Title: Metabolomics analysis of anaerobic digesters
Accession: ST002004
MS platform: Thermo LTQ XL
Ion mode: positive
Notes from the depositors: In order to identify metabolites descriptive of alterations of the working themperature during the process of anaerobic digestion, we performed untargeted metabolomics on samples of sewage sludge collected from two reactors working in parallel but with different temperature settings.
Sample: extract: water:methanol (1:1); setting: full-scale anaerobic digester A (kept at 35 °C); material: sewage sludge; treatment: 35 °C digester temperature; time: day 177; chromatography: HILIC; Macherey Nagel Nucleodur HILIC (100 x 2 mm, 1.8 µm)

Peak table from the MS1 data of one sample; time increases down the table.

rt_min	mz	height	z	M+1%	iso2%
20.86	165.109	2.9e5	-	-	-
20.86	192.141	5.4e4	-	-	-
20.86	60.057	1.0e4	-	-	-
20.86	459.350	8.1e3	-	-	-
20.90	325.072	1.4e4	-	-	-
20.90	288.117	1.2e4	-	-	-
20.90	104.992	1.2e4	-	-	-
20.90	218.996	1.1e4	-	-	-
20.90	611.354	8.7e3	-	-	-
20.92	74.096	9.5e4	-	-	-
20.93	60.044	4.5e5	1	1	-
20.93	81.987	2.8e4	-	-	-
20.93	117.113	1.3e4	-	-	-
20.93	81.044	1.0e4	-	-	-
20.93	524.305	7.9e3	-	-	-
20.95	114.893	1.1e4	-	-	-
20.96	151.096	9.4e3	-	-	-
20.99	146.094	1.8e4	-	-	-
20.99	164.097	1.4e4	-	-	-
20.99	199.180	1.0e4	-	-	-
20.99	480.279	7.6e3	-	-	-
21.01	164.098	1.2e4	-	-	-
21.01	243.287	7.7e3	-	-	-
21.02	178.125	2.7e4	-	-	-
21.02	328.320	9.8e3	-	-	-
21.02	222.163	9.3e3	-	-	-
21.04	98.975	1.1e4	-	-	-
21.05	165.109	3.2e5	-	-	-
21.05	287.116	1.2e5	-	-	-
21.05	114.091	1.6e4	-	-	-
21.05	80.993	8.8e3	-	-	-
21.07	164.171	1.7e4	-	-	-
21.07	326.067	1.2e4	-	-	-
21.08	325.072	1.6e4	-	-	-
21.08	167.110	1.3e4	-	-	-
21.11	590.425	8.4e3	-	-	-
21.13	112.895	2.7e4	-	-	-
21.13	114.091	1.8e4	-	-	-
21.14	286.107	1.9e4	-	-	-
21.14	326.067	1.4e4	-	-	-
21.14	611.354	9.4e3	-	-	-
21.14	289.113	8.9e3	-	-	-
21.14	60.045	8.8e3	-	-	-
21.16	140.001	1.7e5	-	-	-
21.16	164.113	7.1e4	-	-	-
21.16	164.105	3.8e4	-	-	-
21.16	164.115	2.9e4	-	-	-
21.16	286.126	7.5e3	-	-	-
21.16	218.996	7.3e3	-	-	-
21.17	64.015	3.2e5	-	-	-
21.17	146.093	2.0e4	-	-	-
21.17	325.073	2.0e4	-	-	-
21.17	105.042	1.4e4	-	-	-
21.19	181.028	1.9e5	-	-	-
21.19	104.107	9.3e3	-	-	-
21.20	399.999	9.0e3	-	-	-
21.20	243.287	8.9e3	-	-	-
21.20	503.376	8.1e3	-	-	-
21.20	263.178	7.3e3	-	-	-
21.28	164.103	3.5e4	-	-	-
21.28	325.071	1.9e4	-	-	-
21.28	268.103	1.4e4	-	-	-
21.29	164.106	6.5e4	-	-	-
21.29	118.086	4.5e4	-	-	-
21.29	117.113	1.6e4	-	-	-
21.29	155.154	8.0e3	-	-	-
21.31	288.117	1.2e4	-	-	-
21.31	358.367	1.1e4	-	-	-
21.32	268.097	2.3e4	-	-	-
21.32	302.305	1.1e4	-	-	-
21.34	64.015	2.7e5	-	-	-
21.34	83.060	1.1e4	-	-	-
21.34	356.351	8.9e3	-	-	-
21.38	201.026	2.1e4	-	-	-
21.38	463.305	1.1e4	-	-	-
21.40	165.109	3.2e5	-	-	-
21.40	140.001	1.5e5	-	-	-
21.40	164.049	1.6e4	-	-	-
21.40	164.127	9.8e3	-	-	-
21.41	325.072	1.5e4	-	-	-
21.41	326.066	1.1e4	-	-	-
21.41	289.112	9.0e3	-	-	-
21.43	256.964	2.2e4	-	-	-
21.43	146.099	1.3e4	-	-	-
21.43	172.152	8.4e3	-	-	-
21.43	204.994	8.1e3	-	-	-
21.44	182.031	1.2e4	-	-	-
21.46	61.047	8.9e3	-	-	-
21.46	77.004	7.7e3	-	-	-
21.47	165.106	1.8e4	-	-	-
21.47	164.124	1.0e4	-	-	-
21.47	155.154	1.0e4	-	-	-
21.47	60.043	1.0e4	-	-	-
21.47	281.188	8.3e3	-	-	-
21.49	286.118	2.9e4	-	-	-
21.49	164.080	1.5e4	-	-	-
21.49	104.992	1.0e4	-	-	-
21.49	590.425	7.8e3	-	-	-
21.52	164.106	6.9e4	-	-	-
21.52	268.097	1.9e4	-	-	-
